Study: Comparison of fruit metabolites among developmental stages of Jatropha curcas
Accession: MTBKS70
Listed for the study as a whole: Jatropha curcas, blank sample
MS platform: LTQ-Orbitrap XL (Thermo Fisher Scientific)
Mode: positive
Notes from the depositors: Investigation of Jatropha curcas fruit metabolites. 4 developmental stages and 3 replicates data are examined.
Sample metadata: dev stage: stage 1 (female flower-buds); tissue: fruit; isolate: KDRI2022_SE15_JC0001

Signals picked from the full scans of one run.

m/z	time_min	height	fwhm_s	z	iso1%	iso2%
311.134	12.62	1.4e5	11	-	-	-
311.124	12.62	1.2e5	10	-	-	-
131.070	12.62	1.0e5	28	-	-	-
306.166	12.62	9.1e4	9	-	-	-
605.236	12.62	7.5e4	10	2	63	-
355.029	12.62	6.3e4	24	-	-	-
191.103	12.65	3.9e5	10	-	-	-
261.144	12.65	3.1e5	8	-	-	-
177.034	12.65	2.9e5	30	-	-	-
203.139	12.65	1.6e5	10	-	-	-
233.024	12.65	1.0e5	10	-	-	-
534.109	12.65	9.7e4	19	1	31	-
333.177	12.65	8.8e4	11	-	-	-
335.091	12.65	6.6e4	21	-	-	-
459.171	12.65	6.4e4	8	-	-	-
328.160	12.69	3.8e5	13	1	12	-
224.055	12.69	2.6e5	10	-	-	-
254.102	12.69	1.7e5	10	-	-	-
202.107	12.69	7.2e4	10	-	-	-
206.045	12.69	6.9e4	10	-	-	-
171.028	12.69	6.2e4	17	-	-	-
464.081	12.72	3.4e5	9	-	-	-
446.152	12.72	3.1e5	9	-	-	-
186.076	12.72	2.7e5	11	-	-	-
204.087	12.72	1.7e5	11	-	-	-
239.103	12.72	1.2e5	9	-	-	-
290.171	12.72	6.4e4	9	-	-	-
270.155	12.75	1.2e5	9	-	-	-
778.226	12.75	5.9e4	5	-	-	-
616.173	12.78	5.7e5	9	1	23	-
269.088	12.78	2.7e5	7	-	-	-
206.531	12.78	2.1e5	15	2	15	-
137.046	12.78	2.1e5	7	-	-	-
189.123	12.78	2.1e5	9	-	-	-
253.128	12.78	1.9e5	9	1	14	-
285.096	12.78	1.6e5	7	-	-	-
976.452	12.78	1.3e5	15	2	90	-
276.155	12.78	9.6e4	7	-	-	-
274.176	12.78	8.1e4	9	-	-	-
215.536	12.78	8.1e4	13	-	-	-
527.061	12.81	5.7e5	7	1	21	-
171.029	12.81	5.5e5	11	1	8	-
403.045	12.81	5.0e5	13	1	14	-
665.156	12.81	4.3e5	7	1	32	-
355.063	12.81	4.0e5	11	1	13	-
687.138	12.81	3.2e5	7	1	24	-
325.113	12.81	2.8e5	7	-	-	-
371.037	12.81	2.2e5	11	1	12	-
495.134	12.81	2.2e5	7	1	21	-
352.055	12.81	2.1e5	11	2	28	-
357.039	12.81	2.1e5	15	1	21	-
180.087	12.81	2.0e5	11	-	-	-
214.517	12.81	1.7e5	15	2	17	-
518.092	12.81	1.6e5	7	2	37	-
689.114	12.81	1.3e5	9	1	28	-
360.041	12.81	1.2e5	9	-	-	-
684.129	12.81	1.1e5	7	2	53	-
703.112	12.81	9.6e4	7	-	-	-
378.139	12.81	9.0e4	11	1	14	-
1014.257	12.81	8.9e4	7	-	-	-
1021.189	12.81	7.8e4	7	-	-	-
521.197	12.81	7.5e4	7	-	-	-
519.092	12.81	7.4e4	9	-	-	-
941.355	12.81	5.9e4	11	1	33	-
258.145	12.84	2.0e5	9	-	-	-
449.069	12.84	1.7e5	15	1	15	-
198.542	12.84	7.3e4	17	-	-	-
431.058	12.84	7.2e4	15	-	-	-
350.116	12.84	5.9e4	11	-	-	-
638.149	12.87	5.1e5	8	1	25	-
189.076	12.87	1.6e5	9	-	-	-
286.092	12.87	1.4e5	10	-	-	-
171.065	12.87	9.3e4	11	-	-	-
252.109	12.87	8.6e4	9	-	-	-
200.128	12.90	3.2e5	11	1	11	-
284.134	12.90	1.9e5	10	-	-	-
302.171	12.90	1.1e5	10	-	-	-
292.102	12.90	1.0e5	8	-	-	-
293.113	12.90	6.6e4	8	-	-	-
383.145	12.93	2.4e5	10	1	22	-
298.149	12.93	1.7e5	8	-	-	-
323.069	12.93	1.0e5	8	-	-	-
263.112	12.93	7.6e4	8	-	-	-
291.119	12.93	6.9e4	10	-	-	-
332.181	12.97	5.3e5	8	1	15	-
261.144	12.97	3.8e5	8	-	-	-
253.128	12.97	1.2e5	10	-	-	-
269.081	12.97	1.1e5	42	-	-	-
195.063	12.97	6.9e4	83	-	-	-
256.118	13.00	2.0e5	8	-	-	-
306.166	13.00	1.4e5	10	-	-	-
491.198	13.00	7.5e4	8	-	-	-
371.145	13.03	1.2e5	16	-	-	-
259.075	13.03	6.8e4	8	-	-	-
429.160	13.03	6.3e4	8	-	-	-
203.139	13.07	2.1e5	8	-	-	-
176.032	13.07	1.6e5	83	-	-	-
221.092	13.07	1.3e5	10	-	-	-
188.092	13.07	9.8e4	12	-	-	-
263.160	13.07	9.2e4	12	-	-	-
250.051	13.10	1.3e5	50	-	-	-
279.101	13.10	9.3e4	8	-	-	-
389.203	13.10	8.3e4	11	-	-	-
204.027	13.13	2.7e5	83	-	-	-
151.096	13.13	1.0e5	102	-	-	-
481.106	13.13	8.5e4	10	-	-	-
262.165	13.13	7.5e4	8	-	-	-
234.097	13.13	7.4e4	10	-	-	-
209.024	13.13	6.6e4	48	-	-	-
189.123	13.16	4.2e5	8	-	-	-
193.107	13.16	1.1e5	10	-	-	-
434.213	13.16	7.6e4	13	-	-	-
314.144	13.19	5.2e5	8	1	12	-
177.034	13.19	3.2e5	27	-	-	-
297.118	13.19	1.7e5	8	-	-	-
290.171	13.19	1.3e5	10	-	-	-
135.065	13.19	8.7e4	8	-	-	-
263.089	13.19	6.7e4	8	-	-	-
549.193	13.23	3.0e5	10	1	29	-
512.161	13.23	2.8e5	10	1	22	-
348.129	13.23	1.8e5	10	-	-	-
328.160	13.23	1.8e5	10	-	-	-
370.113	13.23	1.7e5	8	-	-	-
208.060	13.23	1.3e5	8	-	-	-
149.081	13.23	1.2e5	10	-	-	-
245.149	13.23	7.7e4	21	-	-	-
532.166	13.23	6.8e4	10	-	-	-
298.150	13.26	5.6e5	8	-	-	-
538.127	13.26	4.4e5	8	1	17	-
293.113	13.26	2.3e5	8	-	-	-
385.170	13.26	1.5e5	8	-	-	-
166.121	13.26	8.9e4	8	-	-	-
347.192	13.26	8.3e4	10	-	-	-
303.145	13.26	8.0e4	10	-	-	-
188.116	13.26	6.9e4	6	-	-	-
196.154	13.26	6.1e4	100	-	-	-
206.102	13.29	1.7e5	8	-	-	-
403.045	13.29	1.3e5	14	1	15	-
449.069	13.29	6.7e4	10	-	-	-
146.081	13.32	3.4e5	10	-	-	-
159.076	13.32	1.9e5	8	-	-	-
355.064	13.32	7.6e4	12	-	-	-
171.029	13.36	6.5e4	12	-	-	-
177.034	13.39	3.6e5	45	-	-	-
334.161	13.39	8.4e4	18	-	-	-
206.531	13.39	7.2e4	10	-	-	-
147.594	13.39	6.9e4	10	-	-	-
331.197	13.39	6.3e4	10	-	-	-
237.187	13.39	6.1e4	239	-	-	-
212.092	13.42	5.8e5	8	-	-	-
161.071	13.42	4.7e5	8	1	10	-
521.245	13.42	2.0e5	10	1	21	-
346.197	13.42	1.5e5	8	-	-	-
541.281	13.42	1.2e5	42	-	-	-
296.124	13.45	6.8e4	8	-	-	-
385.170	13.48	1.8e5	8	-	-	-
312.129	13.48	1.6e5	10	-	-	-
234.097	13.48	1.4e5	8	-	-	-
237.133	13.48	1.4e5	10	-	-	-
219.123	13.48	8.1e4	8	-	-	-
253.128	13.48	7.4e4	8	-	-	-
161.081	13.48	6.3e4	10	-	-	-
430.065	13.55	2.7e5	8	-	-	-
207.086	13.55	1.4e5	10	-	-	-
492.995	13.55	8.2e4	8	-	-	-
189.076	13.55	7.1e4	10	-	-	-
557.979	13.55	7.1e4	8	-	-	-
263.112	13.55	6.0e4	10	-	-	-
430.192	13.58	1.6e5	10	-	-	-
269.113	13.58	1.4e5	8	-	-	-
512.161	13.58	5.9e4	12	-	-	-
304.150	13.61	6.2e4	10	-	-	-
215.139	13.65	2.5e5	24	1	9	-
440.077	13.68	1.7e5	13	1	18	-
206.048	13.68	1.0e5	10	-	-	-
650.149	13.68	6.1e4	10	-	-	-
387.140	13.71	2.5e5	12	1	19	-
739.219	13.71	2.3e5	10	1	34	-
394.071	13.71	1.7e5	12	1	18	-
756.246	13.71	1.4e5	8	1	33	-
300.108	13.71	1.2e5	14	-	-	-
995.469	13.71	1.1e5	12	-	-	-
392.095	13.71	1.0e5	12	1	18	-
296.124	13.71	8.8e4	8	-	-	-
763.177	13.71	8.6e4	10	1	32	-
226.071	13.71	6.7e4	10	-	-	-
220.154	13.74	1.7e5	14	-	-	-
510.181	13.74	1.6e5	10	-	-	-
239.103	13.74	1.4e5	10	-	-	-
166.123	13.77	1.8e5	10	-	-	-
217.155	13.81	4.7e5	10	1	9	-
286.128	13.81	1.9e5	10	-	-	-
286.092	13.81	1.6e5	8	-	-	-
312.129	13.81	1.5e5	8	-	-	-
144.065	13.84	4.1e5	10	-	-	-
305.065	13.84	2.1e5	10	-	-	-
334.161	13.84	1.2e5	8	-	-	-
278.033	13.84	8.1e4	14	-	-	-
323.076	13.84	7.8e4	6	-	-	-
447.208	13.84	7.5e4	10	-	-	-
125.986	13.84	7.1e4	93	-	-	-
362.156	13.84	7.0e4	10	-	-	-
611.139	13.87	3.6e5	10	1	31	-
350.108	13.87	3.0e5	10	1	15	-
259.129	13.87	1.3e5	12	-	-	-
403.045	13.87	1.2e5	8	-	-	-
253.118	13.87	1.0e5	8	-	-	-
286.140	13.87	6.3e4	14	-	-	-
310.140	13.87	6.2e4	10	-	-	-
355.063	13.87	6.2e4	8	-	-	-
512.161	13.91	4.3e5	10	1	21	-
288.192	13.91	6.0e4	10	-	-	-
519.092	13.94	5.8e4	8	-	-	-
173.076	13.97	2.2e5	10	2	18	-
150.073	13.97	1.2e5	6	-	-	-
345.144	13.97	1.1e5	8	-	-	-
237.168	13.97	6.5e4	364	-	-	-
348.176	14.00	1.0e5	12	1	18	-
433.229	14.00	7.1e4	8	-	-	-
375.187	14.00	6.8e4	8	-	-	-
472.166	14.04	1.4e5	10	1	17	-
275.076	14.04	9.6e4	8	-	-	-
418.170	14.04	9.5e4	10	-	-	-
362.192	14.04	7.9e4	10	-	-	-
304.150	14.07	8.4e4	10	-	-	-
332.181	14.07	6.5e4	8	-	-	-
177.034	14.10	3.4e5	15	-	-	-
145.086	14.10	3.3e5	10	-	-	-
342.176	14.10	2.9e5	10	-	-	-
276.155	14.10	1.2e5	8	-	-	-
101.060	14.10	8.3e4	12	-	-	-
312.129	14.10	8.1e4	12	-	-	-
127.075	14.10	7.7e4	16	-	-	-
297.108	14.14	2.5e5	10	1	16	-
349.107	14.14	1.2e5	10	-	-	-
347.131	14.14	6.9e4	8	-	-	-
216.159	14.17	8.7e4	196	-	-	-
390.187	14.17	7.1e4	10	-	-	-
376.171	14.17	7.1e4	10	-	-	-
318.166	14.20	1.0e5	14	1	20	-
329.128	14.20	8.9e4	8	-	-	-
102.034	14.20	5.8e4	37	-	-	-
245.065	14.23	2.1e5	9	-	-	-
472.166	14.23	1.5e5	8	-	-	-
262.092	14.23	1.2e5	9	-	-	-
281.113	14.23	8.7e4	8	-	-	-
311.124	14.23	8.1e4	8	-	-	-
275.076	14.23	7.4e4	8	-	-	-
227.055	14.23	7.0e4	9	-	-	-
209.044	14.23	6.0e4	9	-	-	-
706.182	14.26	3.2e5	7	-	-	-
415.045	14.26	1.7e5	9	-	-	-
456.071	14.26	1.4e5	7	-	-	-
664.171	14.26	1.2e5	9	-	-	-
233.044	14.26	1.0e5	9	-	-	-
149.060	14.26	9.7e4	9	-	-	-
212.531	14.26	8.4e4	7	-	-	-
982.452	14.26	7.4e4	9	2	131	-
153.017	14.26	7.2e4	9	-	-	-
461.050	14.26	6.7e4	11	-	-	-
475.102	14.26	6.6e4	7	-	-	-
367.063	14.26	6.4e4	9	-	-	-
446.129	14.29	2.0e5	9	-	-	-
540.192	14.29	1.6e5	8	-	-	-
467.082	14.29	1.3e5	9	-	-	-
153.018	14.29	1.0e5	8	-	-	-
260.160	14.29	1.0e5	9	-	-	-
288.192	14.29	7.8e4	8	-	-	-
1061.256	14.32	1.6e5	9	1	55	-
290.171	14.32	1.1e5	11	-	-	-
296.824	14.32	6.6e4	8	-	-	-
246.097	14.35	1.4e5	9	-	-	-
345.144	14.35	1.3e5	8	-	-	-
317.182	14.35	1.2e5	9	-	-	-
173.076	14.35	1.2e5	8	-	-	-
246.145	14.35	1.1e5	8	-	-	-
484.116	14.35	7.9e4	17	-	-	-
182.081	14.35	6.7e4	11	-	-	-
348.176	14.39	1.2e5	11	-	-	-
361.139	14.39	7.4e4	9	-	-	-
282.019	14.42	5.7e5	11	1	12	-
406.035	14.42	5.1e5	9	1	17	-
413.165	14.42	4.1e5	10	1	19	-
367.150	14.42	3.1e5	8	1	13	-
301.050	14.42	2.4e5	11	1	11	-
430.191	14.42	2.4e5	10	1	16	-
425.065	14.42	2.3e5	9	1	22	-
181.073	14.42	2.2e5	9	-	-	-
383.019	14.42	1.2e5	9	-	-	-
1123.677	14.42	1.1e5	31	1	65	34
535.029	14.42	1.0e5	8	-	-	-
422.159	14.42	9.9e4	9	-	-	-
320.181	14.42	9.5e4	8	-	-	-
171.029	14.42	8.7e4	9	-	-	-
435.147	14.42	8.4e4	8	-	-	-
219.134	14.45	2.9e5	8	1	6	-
1013.271	14.45	2.9e5	10	1	73	16
327.064	14.45	9.3e4	10	-	-	-
243.181	14.45	7.1e4	10	-	-	-
362.192	14.48	8.5e4	10	-	-	-
362.144	14.48	8.3e4	8	-	-	-
465.102	14.51	4.4e5	17	1	26	-
483.113	14.51	3.5e5	17	-	-	-
159.065	14.51	1.0e5	10	-	-	-
177.076	14.51	6.6e4	8	-	-	-
274.176	14.51	6.6e4	8	-	-	-
145.086	14.55	8.9e4	13	-	-	-
325.149	14.55	7.4e4	15	-	-	-
307.138	14.55	6.6e4	8	-	-	-
121.122	14.58	5.9e5	16	-	-	-
311.993	14.58	2.1e5	11	1	8	-
430.065	14.58	1.6e5	10	-	-	-
215.103	14.58	1.3e5	11	-	-	-
120.081	14.61	2.8e5	6	1	12	-
332.181	14.61	1.6e5	11	1	16	-
390.187	14.61	1.2e5	9	-	-	-
320.127	14.61	8.9e4	7	-	-	-
331.024	14.61	8.6e4	9	-	-	-
867.213	14.64	4.1e5	9	1	43	12
757.197	14.64	3.3e5	7	1	32	-
199.060	14.64	1.5e5	9	-	-	-
181.050	14.64	1.1e5	7	-	-	-
362.127	14.64	6.9e4	12	-	-	-
506.150	14.67	2.0e5	9	1	14	-
246.145	14.67	1.2e5	9	-	-	-
163.097	14.67	9.1e4	16	-	-	-
342.176	14.67	7.1e4	15	-	-	-
166.089	14.70	4.7e5	7	1	10	26
472.181	14.70	3.4e5	7	-	-	-
382.171	14.70	1.4e5	9	-	-	-
121.084	14.70	1.4e5	9	-	-	-
260.160	14.70	1.0e5	18	-	-	-
654.203	14.70	9.7e4	7	-	-	-
166.080	14.70	9.3e4	7	-	-	-
490.228	14.70	9.1e4	7	-	-	-
149.060	14.70	9.1e4	9	-	-	-
474.197	14.70	6.4e4	9	-	-	-
984.168	14.70	6.2e4	9	-	-	-
324.129	14.73	4.2e5	9	1	13	-
166.083	14.73	2.8e5	9	-	-	-
192.581	14.73	1.7e5	7	-	-	-
422.159	14.73	1.1e5	12	1	20	-
290.171	14.73	9.7e4	12	-	-	-
166.078	14.73	7.2e4	7	-	-	-
166.093	14.73	6.7e4	10	-	-	-
354.155	14.73	6.0e4	9	-	-	-
326.144	14.76	1.6e5	11	-	-	-
189.076	14.78	1.5e5	9	-	-	-
206.102	14.78	1.3e5	9	-	-	-
364.124	14.78	7.5e4	7	-	-	-
411.951	14.78	5.8e4	24	-	-	-
203.139	14.81	2.5e5	9	-	-	-
318.166	14.81	1.0e5	9	1	16	-
310.149	14.85	2.7e5	9	1	10	-
159.065	14.85	2.1e5	10	-	-	-
323.087	14.85	1.6e5	10	-	-	-
376.171	14.85	1.4e5	10	-	-	-
295.129	14.85	9.2e4	9	-	-	-
421.134	14.85	8.8e4	8	-	-	-
288.192	14.85	7.9e4	11	-	-	-
131.070	14.85	7.2e4	11	-	-	-
113.060	14.85	7.2e4	13	-	-	-
177.034	14.88	3.6e5	30	-	-	-
212.149	14.88	2.2e5	10	-	-	-
217.105	14.88	1.5e5	10	-	-	-
226.165	14.88	8.4e4	10	-	-	-
243.170	14.91	3.0e5	8	1	15	-
549.192	14.91	2.2e5	8	1	23	-
532.166	14.91	1.4e5	8	-	-	-
208.060	14.91	1.3e5	10	-	-	-
422.159	14.94	1.7e5	8	-	-	-
232.081	14.94	1.6e5	8	-	-	-
189.123	14.94	1.4e5	8	-	-	-
233.149	14.94	1.0e5	10	-	-	-
507.183	14.94	7.1e4	8	-	-	-
283.050	14.94	6.9e4	10	-	-	-
404.148	14.94	5.9e4	10	-	-	-
209.092	14.97	1.0e5	8	-	-	-
260.160	14.97	8.6e4	8	-	-	-
281.106	14.97	7.7e4	8	-	-	-
274.176	14.97	6.5e4	8	-	-	-
287.124	15.01	1.1e5	10	-	-	-
138.055	15.01	7.7e4	10	-	-	-
188.037	15.07	1.4e5	11	-	-	-
392.095	15.07	9.3e4	17	-	-	-
360.213	15.07	7.1e4	8	-	-	-
225.047	15.07	6.4e4	11	-	-	-
850.131	15.10	3.7e5	15	1	45	13
323.087	15.10	1.6e5	10	1	14	-
758.207	15.10	1.0e5	10	-	-	-
246.145	15.13	4.7e5	8	1	8	-
290.081	15.13	1.8e5	10	-	-	-
227.102	15.13	1.7e5	10	-	-	-
242.100	15.13	1.3e5	10	-	-	-
783.067	15.13	1.2e5	27	1	38	-
150.049	15.13	9.4e4	10	-	-	-
328.160	15.13	7.2e4	10	-	-	-
265.176	15.13	6.8e4	8	-	-	-
145.086	15.17	1.6e5	12	-	-	-
670.161	15.17	1.2e5	10	-	-	-
